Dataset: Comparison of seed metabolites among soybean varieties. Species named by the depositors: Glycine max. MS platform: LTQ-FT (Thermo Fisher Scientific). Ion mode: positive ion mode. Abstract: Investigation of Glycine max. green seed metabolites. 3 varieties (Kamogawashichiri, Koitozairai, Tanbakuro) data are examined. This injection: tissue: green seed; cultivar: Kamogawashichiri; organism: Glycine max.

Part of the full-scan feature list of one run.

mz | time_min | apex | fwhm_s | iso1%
981.510 | 34.99 | 1.8e3 | 21 | -
966.340 | 34.99 | 1.7e3 | 20 | -
784.268 | 34.99 | 1.4e3 | 32 | -
784.852 | 34.99 | 1.2e3 | 24 | -
784.912 | 35.03 | 4.4e3 | 40 | -
476.261 | 35.03 | 3.4e3 | 9 | -
269.814 | 35.03 | 3.0e3 | 16 | -
1031.219 | 35.03 | 2.9e3 | 14 | -
743.487 | 35.03 | 2.8e3 | 23 | -
965.867 | 35.03 | 2.2e3 | 23 | -
785.398 | 35.03 | 2.1e3 | 32 | -
810.875 | 35.03 | 1.8e3 | 24 | -
785.316 | 35.03 | 1.8e3 | 32 | -
810.349 | 35.03 | 1.7e3 | 21 | -
981.092 | 35.03 | 1.3e3 | 49 | -
971.522 | 35.07 | 7.7e3 | 14 | 54
773.594 | 35.07 | 4.0e3 | 36 | -
379.040 | 35.07 | 3.3e3 | 17 | -
773.775 | 35.07 | 2.5e3 | 38 | -
1101.753 | 35.07 | 2.3e3 | 46 | -
1288.910 | 35.07 | 2.0e3 | 25 | -
980.559 | 35.07 | 1.8e3 | 43 | -
483.335 | 35.07 | 1.4e3 | 21 | -
785.037 | 35.07 | 1.3e3 | 21 | 168
785.177 | 35.11 | 4.5e3 | 19 | -
716.559 | 35.11 | 4.0e3 | 16 | -
773.372 | 35.11 | 3.9e3 | 32 | -
784.467 | 35.11 | 2.3e3 | 41 | 184
490.330 | 35.11 | 2.0e3 | 23 | -
980.535 | 35.11 | 1.9e3 | 9 | 214
773.508 | 35.15 | 4.3e3 | 36 | -
784.536 | 35.15 | 3.8e3 | 45 | -
966.119 | 35.15 | 3.2e3 | 36 | -
980.910 | 35.15 | 3.1e3 | 12 | -
966.652 | 35.15 | 2.8e3 | 55 | -
811.919 | 35.15 | 2.3e3 | 16 | -
980.160 | 35.15 | 2.1e3 | 56 | -
377.042 | 35.15 | 2.0e3 | 39 | -
966.976 | 35.15 | 1.8e3 | 30 | -
785.066 | 35.15 | 1.8e3 | 29 | -
